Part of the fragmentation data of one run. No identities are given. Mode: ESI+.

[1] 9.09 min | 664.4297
117.0893 88, 133.0836 102, 144.0752 90, 175.1344 77, 233.1752 97, 351.7214 71, 389.2478 68, 393.2120 69, 447.2876 60, 453.2710 57, 462.2838 93, 495.2753 55, 498.8047 56, 505.3334 94, 597.3329 60, 656.0339 55, 661.3933 85, 664.4274 1000.

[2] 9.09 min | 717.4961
115.0728 332, 117.0885 400, 197.1133 316, 233.1729 735, 313.1978 373, 331.2069 334, 332.2021 324, 388.2211 393, 389.2473 1000, 390.2515 306, 424.2636 354, 447.2874 676, 505.3325 597, 506.3281 319, 563.3683 717, 564.3726 467, 621.4020 676, 679.4480 485.

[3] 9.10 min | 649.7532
99.0789 142, 100.0822 90, 117.0914 100, 166.0821 86, 215.1561 95, 320.6810 85, 321.2344 138, 351.1959 86, 419.2203 87, 419.2489 94, 425.2715 87, 437.2307 89, 446.2584 103, 449.2734 125, 462.2667 98, 595.3781 93, 647.0612 128, 649.7508 1000.

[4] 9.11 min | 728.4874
80.0520 11, 115.0739 22, 117.0900 21, 175.1279 27, 186.1206 12, 331.2056 15, 389.2485 19, 390.2460 14, 393.2039 15, 447.2868 22, 461.2682 13, 563.3669 18, 564.3748 19, 621.4075 11, 668.4395 20, 679.4509 11, 725.4583 13, 728.4872 1000.

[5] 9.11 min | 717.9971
117.0890 456, 133.0827 286, 157.0981 208, 157.1200 247, 175.1324 458, 186.1196 205, 291.2155 205, 313.1950 294, 331.2033 271, 389.2467 888, 445.2746 235, 447.2878 1000, 448.2887 201, 505.3274 549, 506.3297 334, 563.3665 523, 621.4120 506, 679.4486 260.

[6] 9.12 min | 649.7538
166.0921 54, 173.1182 73, 313.1912 59, 344.2043 63, 345.2030 94, 349.1775 61, 359.2084 67, 361.2090 69, 391.2328 53, 393.2032 76, 411.2531 52, 417.7560 80, 505.4547 60, 549.3564 53, 563.3575 66, 635.0523 56, 647.4470 68, 649.7512 1000.

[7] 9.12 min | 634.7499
79.0625 91, 117.0848 103, 133.0850 163, 175.0952 137, 177.1108 116, 184.8900 90, 329.2383 111, 331.1743 122, 331.2032 89, 393.2179 83, 429.2782 78, 432.2622 92, 483.7833 98, 491.3170 116, 607.4108 94, 621.3924 78, 632.3983 168, 634.7415 1000.

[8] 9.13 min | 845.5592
115.0747 48, 117.0890 54, 133.0804 37, 175.1298 42, 186.1212 74, 256.1629 34, 383.2097 36, 449.2779 59, 505.3280 36, 565.3635 39, 679.4517 33, 681.4254 39, 682.4301 47, 739.4860 33, 841.9033 40, 842.4927 37, 842.9279 43, 845.5599 1000.

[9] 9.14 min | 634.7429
117.0891 109, 133.0828 59, 158.9577 87, 329.2433 89, 345.1971 77, 353.2259 59, 393.2104 65, 396.2178 92, 409.7606 73, 421.1917 69, 431.2607 67, 447.2923 66, 449.2647 57, 509.2810 65, 534.3274 64, 607.3987 55, 632.4025 79, 634.7407 1000.

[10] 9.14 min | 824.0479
87.0422 26, 101.0929 25, 108.0849 25, 186.1193 24, 198.1078 29, 264.1756 24, 373.2198 29, 437.2010 26, 447.2892 29, 505.3379 26, 679.4567 35, 733.3127 24, 765.8362 23, 812.5151 23, 820.5475 29, 820.8655 50, 822.5225 60, 824.0468 1000.

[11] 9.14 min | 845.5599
89.0686 42, 99.0782 45, 117.0895 57, 149.9487 43, 157.1103 42, 185.0426 45, 185.8900 63, 186.1215 50, 215.1440 42, 233.1657 75, 441.2256 42, 449.2716 52, 487.2941 45, 505.3058 97, 549.4340 42, 842.2189 84, 842.5721 74, 845.5609 1000.

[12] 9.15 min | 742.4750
103.0431 90, 117.0878 130, 184.8846 116, 247.8412 81, 345.6996 85, 374.2285 79, 419.3391 79, 454.2754 131, 479.2899 99, 484.2870 80, 491.2869 99, 638.3878 81, 677.4268 99, 683.4456 129, 687.4393 84, 725.4848 91, 738.4412 79, 742.4726 1000.

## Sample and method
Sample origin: Mus musculus
Instrument: maXis
Study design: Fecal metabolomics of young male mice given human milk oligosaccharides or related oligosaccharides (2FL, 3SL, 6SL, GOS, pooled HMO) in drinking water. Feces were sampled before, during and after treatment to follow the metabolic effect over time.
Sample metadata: method: C18 reverse phase, positive ESI LC-MS/MS; treatment stage: Treatment; material: feces; treatment: HMO in drinking water; time: day of treatment: d2
